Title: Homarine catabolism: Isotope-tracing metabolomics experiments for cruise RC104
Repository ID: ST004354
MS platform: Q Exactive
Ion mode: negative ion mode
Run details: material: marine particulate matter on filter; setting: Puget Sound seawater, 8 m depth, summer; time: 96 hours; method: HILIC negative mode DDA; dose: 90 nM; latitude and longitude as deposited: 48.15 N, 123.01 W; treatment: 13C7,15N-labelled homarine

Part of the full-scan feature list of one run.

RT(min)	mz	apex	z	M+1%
23.86	211.083	3.0e4	-	-
23.86	79.016	2.6e4	-	-
23.86	234.099	2.4e4	-	-
23.88	178.025	4.4e4	-	-
23.88	99.007	4.3e4	-	-
23.88	115.002	3.4e4	-	-
23.88	151.037	2.8e4	-	-
23.90	184.072	4.7e4	-	-
23.90	143.107	4.3e4	-	-
23.90	216.052	3.6e4	-	-
23.90	225.062	3.2e4	-	-
23.91	103.029	4.6e4	-	-
23.93	188.057	9.7e4	-	-
23.93	91.021	7.1e4	-	-
23.93	165.066	5.7e4	-	-
23.93	174.041	5.6e4	-	-
23.93	219.052	5.3e4	-	-
23.93	176.082	4.2e4	-	-
23.93	226.073	4.1e4	-	-
23.93	185.082	3.3e4	-	-
23.93	113.023	3.1e4	-	-
23.95	146.054	5.6e4	-	-
23.95	165.049	4.7e4	-	-
23.95	155.035	4.0e4	-	-
23.95	167.064	3.8e4	-	-
23.95	63.999	3.5e4	-	-
23.97	114.985	8.8e4	-	-
23.97	206.937	5.3e4	-	-
23.97	108.008	4.7e4	-	-
23.97	119.048	4.6e4	-	-
23.97	109.022	4.4e4	-	-
23.97	288.919	3.5e4	-	-
23.97	128.009	3.0e4	-	-
23.98	99.007	5.4e4	-	-
24.00	61.036	1.0e5	-	-
24.00	106.016	9.5e4	-	-
24.00	117.029	7.4e4	-	-
24.00	112.026	5.1e4	-	-
24.00	111.038	3.7e4	-	-
24.00	85.998	3.5e4	-	-
24.02	590.801	5.4e4	-	-
24.02	124.998	5.2e4	-	-
24.02	121.059	3.8e4	-	-
24.02	186.051	3.5e4	-	-
24.04	124.003	4.5e4	-	-
24.04	146.046	4.3e4	-	-
24.06	139.061	7.6e4	-	-
24.06	84.044	6.8e4	-	-
24.06	204.088	5.8e4	-	-
24.06	61.003	5.0e4	-	-
24.06	149.082	4.2e4	-	-
24.06	93.019	3.8e4	-	-
24.07	117.044	7.2e4	-	-
24.07	153.049	5.4e4	-	-
24.07	231.088	4.0e4	-	-
24.09	232.083	9.6e4	-	-
24.09	219.088	8.1e4	-	-
24.09	108.038	8.0e4	-	-
24.09	184.035	6.0e4	-	-
24.09	220.083	5.8e4	-	-
24.09	80.013	5.5e4	-	-
24.09	161.082	4.9e4	-	-
24.10	247.930	1.1e5	-	-
24.10	190.072	1.1e5	-	-
24.10	83.032	8.4e4	-	-
24.10	153.041	7.9e4	-	-
24.10	200.057	7.6e4	-	-
24.10	251.421	7.5e4	-	-
24.10	118.013	6.6e4	-	-
24.10	131.045	6.6e4	-	-
24.10	97.011	6.0e4	-	-
24.10	266.929	5.3e4	-	-
24.10	147.019	5.3e4	-	-
24.10	357.883	5.1e4	-	-
24.10	419.866	5.0e4	-	-
24.10	178.072	4.7e4	-	-
24.12	61.036	1.1e5	-	-
24.12	172.062	8.6e4	-	-
24.12	192.077	6.9e4	-	-
24.12	104.034	5.3e4	-	-
24.12	198.078	4.6e4	-	-
24.12	211.279	4.1e4	-	-
24.14	147.055	8.6e4	-	-
24.14	172.051	7.8e4	-	-
24.14	500.814	7.5e4	-	-
24.14	199.062	7.3e4	-	-
24.14	244.083	6.6e4	-	-
24.14	233.067	6.3e4	-	-
24.14	184.006	5.6e4	-	-
24.16	122.043	1.0e5	-	-
24.16	484.838	9.6e4	-	-
24.16	121.028	6.8e4	-	-
24.18	61.115	1.1e5	-	-
24.18	61.036	8.9e4	-	-
24.18	92.049	8.5e4	-	-
24.18	304.901	7.8e4	-	-
24.18	288.886	7.2e4	-	-
24.18	376.881	4.5e4	-	-
24.19	143.035	9.4e4	-	-
24.19	142.040	8.2e4	-	-
24.19	164.082	7.2e4	-	-
24.19	129.054	6.8e4	-	-
24.19	197.067	6.8e4	-	-
24.19	107.037	6.6e4	-	-
24.19	305.919	5.9e4	-	-
24.19	161.035	5.3e4	-	-
24.19	151.957	4.4e4	-	-
24.21	173.082	9.0e4	-	-
24.21	390.371	7.5e4	-	-
24.21	114.030	7.3e4	-	-
24.21	115.971	7.1e4	-	-
24.21	101.982	5.9e4	-	-
24.21	189.957	5.7e4	-	-
24.21	91.021	5.7e4	-	-
24.21	126.066	5.6e4	-	-
24.21	100.022	5.3e4	-	-
24.22	163.050	9.2e4	-	-
24.22	165.049	8.9e4	-	-
24.22	205.941	8.0e4	-	-
24.22	95.060	7.4e4	-	-
24.22	93.019	6.2e4	-	-
24.22	128.009	6.0e4	-	-
24.22	124.998	5.5e4	-	-
24.24	103.002	9.4e4	-	-
24.24	151.014	9.1e4	-	-
24.24	179.045	7.8e4	-	-
24.24	180.925	7.2e4	-	-
24.24	163.025	6.0e4	-	-
24.24	284.905	5.5e4	-	-
24.26	458.858	8.8e4	-	-
24.26	115.029	7.8e4	-	-
24.26	80.013	7.3e4	-	-
24.26	82.016	7.2e4	-	-
24.26	112.026	7.0e4	-	-
24.26	162.077	4.9e4	-	-
24.28	144.019	7.5e4	-	-
24.29	125.071	8.7e4	-	-
24.29	84.044	7.1e4	-	-
24.29	63.999	5.7e4	-	-
24.31	132.029	9.6e4	-	-
24.32	117.029	9.6e4	-	-
24.32	93.027	8.9e4	-	-
24.32	106.048	7.6e4	-	-
24.32	163.068	6.9e4	-	-
24.32	191.093	6.2e4	-	-
24.32	248.078	5.8e4	-	-
24.34	198.051	9.9e4	-	-
24.34	354.891	8.3e4	-	-
24.34	120.027	5.2e4	-	-
24.35	107.011	7.1e4	-	-
24.35	117.045	5.1e4	-	-
24.37	119.035	9.3e4	-	-
24.37	643.795	9.2e4	-	-
24.37	168.972	9.1e4	-	-
24.37	174.030	8.3e4	-	-
24.37	257.922	6.8e4	-	-
24.37	139.061	6.1e4	-	-
24.38	61.026	6.6e4	-	-
24.38	685.789	6.4e4	-	-
24.38	189.957	5.3e4	-	-
24.40	124.003	8.7e4	-	-
24.40	162.997	6.0e4	-	-
24.40	131.045	5.9e4	-	-
24.40	215.057	5.4e4	-	-
24.42	95.060	7.7e4	-	-
24.42	100.022	5.8e4	-	-
24.42	162.921	5.6e4	-	-
24.44	141.000	1.1e5	-	-
24.44	410.367	9.3e4	-	-
24.44	652.814	8.5e4	-	-
24.44	147.019	8.2e4	-	-
24.44	99.007	8.2e4	-	-
24.44	184.006	7.9e4	-	-
24.44	112.026	6.1e4	-	-
24.44	197.067	6.1e4	-	-
24.46	153.049	6.8e4	-	-
24.47	176.057	1.0e5	-	-
24.47	126.066	8.9e4	-	-
24.47	223.083	7.9e4	-	-
24.47	524.868	6.9e4	-	-
24.49	207.088	1.0e5	-	-
24.49	297.914	9.2e4	-	-
24.49	61.003	7.0e4	-	-
24.49	214.073	6.8e4	-	-
24.49	271.914	5.3e4	-	-
24.51	171.040	1.0e5	-	-
24.51	162.423	9.3e4	-	-
24.51	163.498	9.2e4	-	-
24.51	325.904	9.2e4	-	-
24.51	164.082	8.2e4	-	-
24.51	84.021	6.7e4	-	-
24.51	143.990	6.6e4	-	-
24.51	109.022	6.0e4	-	-
24.52	160.062	9.7e4	-	-
24.52	219.052	8.9e4	-	-
24.52	84.044	6.3e4	-	-
24.54	304.403	1.1e5	-	-
24.54	877.706	9.6e4	-	-
24.54	184.035	5.6e4	-	-
24.55	337.887	1.0e5	-	-
